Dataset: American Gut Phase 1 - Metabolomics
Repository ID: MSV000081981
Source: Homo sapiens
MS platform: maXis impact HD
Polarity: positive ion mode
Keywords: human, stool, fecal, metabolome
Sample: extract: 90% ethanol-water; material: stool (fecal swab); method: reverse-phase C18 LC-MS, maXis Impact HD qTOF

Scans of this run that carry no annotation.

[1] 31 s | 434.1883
strong (>30%): 434.1884
medium (5-30%): 347.1476 323.1593 246.1258 201.0678 169.0968 127.0845
weak (<5%): 417.1622 290.0912 289.1729 225.0289 198.1613 183.1084 156.1501

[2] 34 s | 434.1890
strong (>30%): 434.1889
medium (5-30%): 392.1800 169.0982
weak (<5%): 416.1844 347.1615 323.1486 306.1349 301.1695 240.1645 235.0560 201.0673 127.0861 113.9143 99.0953

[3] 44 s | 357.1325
strong (>30%): 357.1319 234.0666 216.0542 198.0444
medium (5-30%): 339.1234 300.0165 196.1145 195.1098 190.0759 174.0482 166.0876 160.0328 138.0554 108.8487

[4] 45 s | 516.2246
strong (>30%): 357.1324
medium (5-30%): 359.1393 358.1386 339.1219 234.0619 216.0555 198.0426 192.0535
weak (<5%): 433.0878 236.0747 235.0627 174.0414 157.0229 156.0352

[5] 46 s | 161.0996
strong (>30%): 100.0748
medium (5-30%): 142.0853 101.0782 86.0592

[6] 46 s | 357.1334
strong (>30%): 357.1335 234.0663 216.0554
medium (5-30%): 339.1165 217.0578 198.0437 195.1111 180.0318 174.0428 156.0326
weak (<5%): 320.3654 251.0919 234.0354 196.1105

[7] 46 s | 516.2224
strong (>30%): 357.1341 234.0650 216.0532
medium (5-30%): 358.1351 339.1316 235.0686 217.0580 198.0451 156.0374
weak (<5%): 359.1303 355.2407 199.0406 174.0391 166.0849

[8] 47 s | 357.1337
strong (>30%): 357.1325 234.0651 216.0525
medium (5-30%): 339.1222 235.0679 198.0463 195.1133
weak (<5%): 313.0722 217.0558 196.1127 180.0397 174.0453 156.0315 124.0078

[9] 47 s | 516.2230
strong (>30%): 357.1317 234.0640 216.0557
medium (5-30%): 358.1345 339.1289 198.0431 156.0325
weak (<5%): 500.2109 355.1048 285.1371 255.1289 239.0898 133.1300 115.8729

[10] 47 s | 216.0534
strong (>30%): 116.0711
medium (5-30%): 189.0627 178.0386 170.1138 169.0586 157.0307 156.0371 153.9920 143.0012 131.1184 128.1072 125.0696 110.9733 92.9010

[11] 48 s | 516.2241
strong (>30%): 357.1332 216.0540
medium (5-30%): 358.1392 339.1252 234.0618 198.0421
weak (<5%): 497.7306 359.1393 340.1197 258.0549 204.0062 199.0449 174.0440 156.0304

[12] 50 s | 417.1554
strong (>30%): 417.1560 276.0717
medium (5-30%): 400.1506 387.4584 371.1299 352.9939 294.0769 277.0739 258.0723 231.0822 218.0734 216.0492 146.0106 128.0026

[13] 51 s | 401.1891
strong (>30%): 242.1001 182.0773
medium (5-30%): 243.1051
weak (<5%): 394.3535 295.1061 273.0296 220.1024 200.0782 185.0650 183.0848 182.0494 142.0723 115.9604

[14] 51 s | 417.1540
strong (>30%): 417.1556 276.0721
medium (5-30%): 415.2599 294.0826 277.0717 260.0751 258.0727 246.0824 236.0809 228.0528 216.0596 198.0415 174.0094 128.0030

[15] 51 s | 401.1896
strong (>30%): 242.1001 182.0789
medium (5-30%): 243.1050 153.0517
weak (<5%): 399.2708 384.1959 372.8336 345.9842 250.9348 224.0958 220.1204 184.0828 183.0866 122.0718

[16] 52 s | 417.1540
strong (>30%): 417.1564 276.0732
medium (5-30%): 400.1491 399.1315 312.0172 259.0718 258.0658 236.0801 234.0679 218.0681 217.0399 216.0542 198.0505 179.9881

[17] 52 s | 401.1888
strong (>30%): 242.0999 182.0787
medium (5-30%): 243.1033
weak (<5%): 365.9981 356.2071 221.1074 183.0825 172.9933 157.9679 107.0838 90.0538

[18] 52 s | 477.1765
strong (>30%): 477.1790 276.0761
medium (5-30%): 460.1626 459.0703 361.1411 347.1138 294.0803 264.0850 258.0616 243.0880 236.0773 220.0781 164.0252 127.9946

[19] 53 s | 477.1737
strong (>30%): 477.1757 276.0752
medium (5-30%): 294.0894 277.0845 260.0872 258.0643 236.0803 234.0699 217.1134 215.0899 210.0419 200.0584 146.0113 127.9997

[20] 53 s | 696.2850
strong (>30%): 477.1778
medium (5-30%): 540.6315 478.1741 475.1765 459.1597 295.0807 294.0877 276.0715 260.8469 258.0692 242.1015 228.0494 220.1130 218.0735

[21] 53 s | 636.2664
strong (>30%): 477.1770 417.1561 276.0755
medium (5-30%): 518.1116 478.1805 477.1210 419.0654 418.2012 418.1622 394.0282 258.0680 243.1082 235.0714 234.0657

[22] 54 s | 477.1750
strong (>30%): 477.1756 276.0738
medium (5-30%): 417.1454 294.0908 258.0623 242.0973 236.0822 228.0554 164.0237 127.9993
weak (<5%): 458.3133 292.0428 182.0864 142.0905

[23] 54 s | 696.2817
strong (>30%): 477.1756 276.0763
medium (5-30%): 623.6135 508.0604 478.1786 459.1580 367.1441 294.0844 258.0663 246.0663 236.0720 210.0448 200.0602
weak (<5%): 204.0597

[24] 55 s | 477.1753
strong (>30%): 477.1756 276.0753
medium (5-30%): 294.0863 277.0762 258.0682 236.0800 228.0581 218.0711 210.0487 146.0116 127.9998
weak (<5%): 328.9515 174.0060 157.0180

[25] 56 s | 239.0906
strong (>30%): 220.1169
medium (5-30%): 239.0869 236.0821 218.0152 203.0014 202.1045 195.1234 182.0339 155.9961 146.0104 133.0833 124.0736 116.0350 89.0572

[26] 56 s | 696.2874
strong (>30%): 477.1751
medium (5-30%): 478.1783 347.1103 294.0891 276.0774 258.0651 218.0646
weak (<5%): 693.3242 479.1838 441.1597 438.1429 435.5126 228.0568 146.0141

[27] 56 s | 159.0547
strong (>30%): 142.0840 100.0748
medium (5-30%): 147.0212 146.9585 145.9350 140.9675 135.9434 124.9989 122.0921 119.0215 117.0393 106.9902 97.9674 86.0613

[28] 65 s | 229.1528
strong (>30%): 229.1528 226.9186 225.0080 217.9988 212.1306 204.9637 202.2181 186.9633 181.9483 140.0104 128.9506 128.0335 127.0307 109.0990

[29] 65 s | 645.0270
strong (>30%): 645.0309 594.4719 531.3019 487.3724 452.7644 448.1658 409.0138 378.9832 335.0721 299.2057 266.1169 213.8494 212.0653 207.9090

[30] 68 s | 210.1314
strong (>30%): 205.0366 204.9680 198.9277 193.1254 191.0735 177.1105 147.0741 123.0679 118.0480 103.0381
medium (5-30%): 210.1321 186.9944

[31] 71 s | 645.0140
strong (>30%): 642.1656 641.4994 583.0126 581.0359 515.0283 486.9356 462.9846 460.0001 406.9596 389.0695 349.0221 306.0073 296.9553 284.9937

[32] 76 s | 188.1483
strong (>30%): 188.1466 145.1326 128.1057 86.0954
medium (5-30%): 181.9482 169.1321 163.9408 159.9669 146.1370 131.1212 129.1104 114.0867
weak (<5%): 163.9654 161.0457

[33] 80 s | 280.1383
strong (>30%): 137.0797 136.0739 116.0704
medium (5-30%): 280.1393 257.8990 254.0666 253.9563 252.9203 164.9899 145.0521 142.0547 123.0747 114.0492 91.0525

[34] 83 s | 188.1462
strong (>30%): 145.1338 128.1061 86.0953
medium (5-30%): 188.1467 181.9471 169.1279 129.1078 87.0986
weak (<5%): 163.9399 156.1180 146.1251 119.9530 116.9741 105.0236

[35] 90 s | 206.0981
strong (>30%): 188.0695 146.0597
medium (5-30%): 189.0744 159.0900 144.0795 118.0620
weak (<5%): 201.9495 170.0591 155.0627 147.0612 143.0713 142.0675 132.0803 115.0525

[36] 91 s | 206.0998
strong (>30%): 188.0704 146.0595
medium (5-30%): 189.0732 144.0797 118.0629
weak (<5%): 206.1003 170.0622 159.0895 142.0643 132.0805 130.0649 117.0692 115.0536

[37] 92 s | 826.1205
strong (>30%): 622.0301 205.0939
medium (5-30%): 646.5839 644.0084 623.0300 602.0035 540.0158 532.7147 513.1351 333.1823 331.9469 212.9169 188.0720 120.0716

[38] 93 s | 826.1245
strong (>30%): 622.0284 205.0966
medium (5-30%): 623.0302 621.9614 612.5302 540.0101 495.1649 469.4688 393.9762 332.9440 254.9307 189.0747 188.0725 146.0637

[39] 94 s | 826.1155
strong (>30%): 622.0310
medium (5-30%): 644.0114 623.0372 539.9948 206.1003 205.0939 188.0699
weak (<5%): 727.5543 699.4347 621.9009 552.9771 541.0034 525.9688 264.9390

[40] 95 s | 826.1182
strong (>30%): 622.0292
medium (5-30%): 725.5660 624.2780 623.0299 558.0169 540.0106 206.1011 205.0959 188.0725
weak (<5%): 624.0187 530.9395 393.9792 274.9330 267.9902

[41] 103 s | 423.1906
strong (>30%): 423.1844
medium (5-30%): 421.2462 421.1149 419.0315 418.0775 397.1207 395.2155 336.3876 262.1313 261.1273 242.8503 232.1167 221.0478 107.9661

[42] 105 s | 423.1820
strong (>30%): 423.1843
medium (5-30%): 398.9817 385.0013 381.1445 375.2173 342.8748 331.2125 265.0638 261.1096 233.0708 226.9698 211.9974 193.0020 169.0957

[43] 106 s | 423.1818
strong (>30%): 423.1872
medium (5-30%): 383.9873 377.8869 375.2151 375.0938 359.9906 350.0060 299.2512 271.0943 264.9109 261.1370 252.0064 220.0441 197.9875

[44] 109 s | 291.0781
strong (>30%): 291.0789
medium (5-30%): 289.0856 284.1459 275.0770 273.0496 245.1506 239.0751 226.0742 225.9792 195.0535 177.0430 160.9937 145.0118 104.0540

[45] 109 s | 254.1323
strong (>30%): 239.1503 133.0869 103.0376 89.0583
medium (5-30%): 236.9429 235.1186 207.1244 195.1149 147.0650 131.0705 121.0826 87.0429
weak (<5%): 167.0273 148.0626

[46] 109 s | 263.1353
strong (>30%): 263.1342 261.1314
weak (<5%): 239.8868 213.0965 175.0921 102.0544

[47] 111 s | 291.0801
strong (>30%): 291.0814 289.0898
medium (5-30%): 270.0367 258.1352 247.0878 245.0872 243.0608 229.9337 221.0709 210.0423 208.0555 200.0611 175.1189 132.0643

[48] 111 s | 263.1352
strong (>30%): 263.1346 261.1299
weak (<5%): 245.0895 195.1414

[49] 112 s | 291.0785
strong (>30%): 291.0823 289.0926
medium (5-30%): 265.0936 247.2064 229.1087 221.0708 208.0929 203.0683 133.0144
weak (<5%): 218.0818 151.0987 139.0759 132.1026 130.0632

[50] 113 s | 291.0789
strong (>30%): 291.0786 289.0881
medium (5-30%): 289.1211 248.0425 231.0850 225.0811 221.0524 205.0175 195.0515 177.0436
weak (<5%): 274.1496 253.9559 179.0731 177.0074

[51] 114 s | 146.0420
strong (>30%): 146.0416 126.0436
medium (5-30%): 142.0413 141.0497 135.0494 134.0280 133.0338 126.0215 122.0388 120.0283 117.0369 113.0311 103.0067 100.9917

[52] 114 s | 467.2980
strong (>30%): 229.1538
medium (5-30%): 239.1591 230.1573 169.0972 117.0715 116.0674 86.0951
weak (<5%): 464.2310 423.2537 414.1778 412.9908 306.0431 292.0606 140.0008

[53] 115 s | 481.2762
strong (>30%): 229.1529 116.0720
medium (5-30%): 427.0788 318.1252 291.0746 277.0702 268.1323 256.0823 246.9397 231.1618 230.1620 198.0602 195.0617 130.0534

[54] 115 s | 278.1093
strong (>30%): 276.1143
medium (5-30%): 278.1111 275.1064 274.9877 255.9879 250.9733 243.9977 174.1149 156.9769
weak (<5%): 251.0853 227.0339 219.9926 218.1204 134.9458

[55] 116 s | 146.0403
strong (>30%): 146.0394 126.0436
medium (5-30%): 133.0374 133.0159 128.0402 122.0394 119.0354 100.0270 95.0472 86.9749

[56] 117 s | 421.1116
strong (>30%): 421.1124
medium (5-30%): 419.2069 418.9550 401.1176 399.0194 326.8276 307.9477 254.0149 230.1714 212.1359 209.8848 187.1449 181.0059 116.0713

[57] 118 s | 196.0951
strong (>30%): 196.0965
medium (5-30%): 194.1546 193.0623 190.9934 188.9162 177.0995 160.0960 135.0621 133.9508 133.0874 113.0896 107.0690 107.0543 96.0101

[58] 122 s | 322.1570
strong (>30%): 322.1582 303.1380 182.0835 164.0724
medium (5-30%): 305.1475 304.1458 284.1917 247.0906 216.0316 184.0511 165.0705 149.0570 136.0743 124.0743

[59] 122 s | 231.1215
strong (>30%): 231.1202
medium (5-30%): 189.9380 186.0732 171.0921 168.1115 138.0914 134.0626 129.0705 119.0298 118.9204 117.0718 116.0678 109.0708 84.0424

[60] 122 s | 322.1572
strong (>30%): 303.1427 182.0798
medium (5-30%): 322.1526 304.1479 281.8905 265.0816 192.0815 164.0709 136.0752 124.0716
weak (<5%): 286.0687 249.0599 208.9962 145.1342
